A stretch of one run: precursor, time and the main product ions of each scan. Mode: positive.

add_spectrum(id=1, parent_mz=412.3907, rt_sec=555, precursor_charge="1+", mz_values=[189.9433,192.1014,213.1450,216.1036,218.0269,243.9268,271.1728,276.1668,288.7628,327.3774,336.2686,338.3073,351.0691,352.1002,352.9799,353.9302,358.3959,369.7948,371.8483,376.1985,394.4813,395.4069], intensity_values=[0.09,0.10,0.21,0.09,0.11,0.18,0.10,0.19,0.10,0.21,0.09,0.14,0.11,0.10,0.15,0.15,0.09,0.12,0.09,0.20,1.00,0.54])

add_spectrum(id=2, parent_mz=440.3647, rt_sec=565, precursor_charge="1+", mz_values=[99.0444,285.1153,286.1130,365.6715,381.3018,393.2308], intensity_values=[1.00,0.03,0.03,0.03,0.11,0.03])

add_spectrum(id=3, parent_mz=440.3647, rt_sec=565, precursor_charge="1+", mz_values=[99.1085,175.1087,273.2410,282.1299,306.3034,309.2454,322.3178,334.2980,340.3075,359.1613,380.2201,381.3011,382.2577,383.4378,384.3071,394.3256,395.3071,404.9667,422.5116,423.4133,428.6794,440.3637], intensity_values=[0.57,0.04,0.03,0.05,0.05,0.03,0.03,0.03,0.05,0.03,0.07,1.00,0.07,0.05,0.06,0.08,0.04,0.04,0.14,0.19,0.04,0.05])

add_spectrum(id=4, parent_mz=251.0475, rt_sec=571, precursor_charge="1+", mz_values=[81.0984,117.0482,123.0234,132.9896,151.0399,163.1920,165.0541,166.1111,169.0058,174.0345,175.0182,191.2080,192.1615,193.0583,205.1403,207.0202,209.0072,215.1237,221.1724,223.2696,233.1132,233.7310], intensity_values=[0.12,0.58,0.11,0.20,0.28,0.19,0.13,0.07,0.14,0.10,0.27,0.14,0.07,0.53,0.23,0.25,0.15,0.11,0.19,0.12,1.00,0.08])

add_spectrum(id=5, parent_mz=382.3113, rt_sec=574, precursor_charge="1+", mz_values=[131.0633,168.0708,225.2202,247.2741,268.0234,270.1742,271.3307,300.1241,301.3102,302.3546,306.2830,322.3581,323.2617,325.7677,327.1574,338.3662,340.7944,346.2241,350.3231,352.2592,364.3854,365.3003], intensity_values=[0.10,0.10,0.15,0.19,0.10,0.14,0.11,0.43,0.21,0.10,0.19,0.45,0.26,0.14,0.23,0.16,0.44,0.10,0.27,0.21,0.74,1.00])

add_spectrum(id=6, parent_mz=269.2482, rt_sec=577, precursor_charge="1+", mz_values=[95.1186,119.1369,127.0792,132.1393,137.1526,141.0803,149.1857,155.1218,165.1494,171.0607,185.1700,205.1422,209.0127,210.1217,211.0589,213.1824,215.1418,227.1755,233.1393,241.2690,251.0907,252.1647], intensity_values=[0.03,0.03,0.07,0.05,0.05,0.05,0.09,0.07,0.05,0.05,0.04,0.07,0.08,0.11,0.13,0.16,0.04,0.13,0.23,0.12,1.00,0.05])

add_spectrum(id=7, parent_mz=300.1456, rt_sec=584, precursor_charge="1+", mz_values=[71.0324,95.0534,155.0850,161.0394,165.0957,167.9233,170.1867,202.1726,207.1705,218.1844,225.2374,230.1216,236.1952,240.1939,244.0807,247.3019,254.1533,265.1394,271.0532,272.1996,282.2490,283.1729], intensity_values=[0.04,0.04,0.06,0.03,0.05,0.10,0.04,0.05,0.04,0.07,0.05,0.10,0.03,0.04,0.08,0.08,0.11,0.07,0.03,0.18,1.00,0.96])

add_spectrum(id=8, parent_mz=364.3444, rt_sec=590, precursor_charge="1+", mz_values=[102.9845,125.1449,135.1240,156.1009,163.1290,202.1715,203.2149,247.1452,248.1751,251.2266,252.3148,253.2500,254.2608,265.2339,266.1883,271.2763,272.2554,290.2780,344.3277,345.3386,346.3229,347.3675], intensity_values=[0.02,0.01,0.02,0.01,0.01,0.01,0.01,0.02,0.01,0.01,0.04,0.08,0.18,0.01,0.03,0.29,1.00,0.69,0.02,0.22,0.74,0.13])

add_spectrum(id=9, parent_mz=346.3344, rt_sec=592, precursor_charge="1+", mz_values=[81.0929,83.0707,95.0739,99.1237,108.9965,121.0430,122.1100,135.1320,149.1451,152.1776,156.1113,157.1589,158.2040,163.0629,190.1231,271.2665,272.2580,290.1888,290.9035,318.2989,328.3010,329.2946], intensity_values=[0.07,0.06,0.06,0.04,0.06,0.17,0.05,0.19,0.06,0.03,0.04,0.04,0.09,0.06,0.03,0.25,1.00,0.10,0.04,0.04,0.23,0.12])

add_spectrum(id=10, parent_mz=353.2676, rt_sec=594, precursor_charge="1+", mz_values=[102.8778,111.9231,118.0335,135.0813,144.8744,154.0469,157.0235,167.9498,173.0884,178.1624,245.9277,276.3224,292.0855,353.2664], intensity_values=[0.02,0.02,0.02,0.02,0.02,0.02,0.02,0.02,0.02,0.02,0.03,0.02,0.03,1.00])

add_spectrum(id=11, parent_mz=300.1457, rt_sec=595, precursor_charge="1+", mz_values=[109.0208,122.9723,140.0161,155.1220,164.0899,176.1461,177.1480,201.2401,212.1271,227.1895,242.2455,254.3190,258.0760,259.1878,264.2839,265.3275,268.1723,271.0713,272.8347,281.1992,282.2112,283.2132], intensity_values=[0.04,0.06,0.05,0.05,0.09,0.07,0.09,0.08,0.07,0.06,0.16,0.13,0.09,0.10,0.04,0.06,0.11,0.12,0.10,0.09,0.89,1.00])

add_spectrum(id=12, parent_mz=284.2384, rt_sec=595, mz_values=[92.0219,186.0386,284.2388], intensity_values=[0.01,0.01,1.00])

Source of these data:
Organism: Homo sapiens
MS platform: LTQ Orbitrap Velos
Treatment: mock infection
Material: cells
Strain: HEK293T-ACE2
Study: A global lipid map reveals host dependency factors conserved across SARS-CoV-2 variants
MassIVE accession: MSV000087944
